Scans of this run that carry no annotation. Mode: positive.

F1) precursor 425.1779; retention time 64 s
High, >20%: 425.178
Mid, 5-20%: 120.081 148.061 231.113 265.943 208.944 84.044 289.895 140.176
Low, <5%: 306.133 225.947 180.115 91.890 53.907 52.967

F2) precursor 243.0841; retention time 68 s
High, >20%: 243.084
Mid, 5-20%: 86.097 227.092 197.093 99.044 109.065 97.065 91.891 179.107 123.081 224.164
Low, <5%: 153.091 171.066 167.107 95.049 149.060 183.102 137.096 98.060 165.091 149.096 84.081

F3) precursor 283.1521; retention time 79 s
High, >20%: 283.152
Mid, 5-20%: 89.060
Low, <5%: 73.029 239.149 193.171 136.076 91.891 133.086 265.141 121.101 116.071 75.076 208.241 89.006 70.066 95.049 89.943 85.065 68.099 97.101 135.173 50.910

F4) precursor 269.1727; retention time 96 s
High, >20%: 269.172
Mid, 5-20%: 251.139 167.070 109.065 131.949 136.076 257.075 173.052 115.148 108.977

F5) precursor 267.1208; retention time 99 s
High, >20%: 267.120
Mid, 5-20%: 209.118 123.081 73.029 124.988 95.086 111.081 105.070 120.081 173.097 76.958 60.061 64.903

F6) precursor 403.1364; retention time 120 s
High, >20%: 403.136
Mid, 5-20%: 86.097 72.081 70.065 91.890
Low, <5%: 91.893 272.151 301.842 354.118 129.103 339.295 220.131 78.922 182.831

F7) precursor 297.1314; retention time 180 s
High, >20%: 297.131
Mid, 5-20%: 70.065 99.044 93.070 123.081 121.065 237.110 107.086 95.049 165.091 81.070 279.171 153.091 109.065 146.064 263.128 111.081 101.060 261.148 95.086 139.076 133.102

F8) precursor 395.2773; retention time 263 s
High, >20%: 395.277
Mid, 5-20%: 195.123 89.060 109.101 99.081 109.065 107.086 125.096 123.081 343.228 173.097 127.112 105.070 133.086 209.118 99.044 147.117 270.882 83.037
Low, <5%: 184.184 128.054 69.070

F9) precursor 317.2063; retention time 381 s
High, >20%: 317.207
Mid, 5-20%: 90.977 97.065 91.891 95.086 249.915
Low, <5%: 69.034

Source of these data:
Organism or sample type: Homo sapiens
Acquired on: Q Exactive
Study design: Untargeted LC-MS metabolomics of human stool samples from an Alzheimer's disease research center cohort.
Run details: material: stool
Study: U19 Stanford ADRC Samples
Keywords: metabolomics, stool samples
Repository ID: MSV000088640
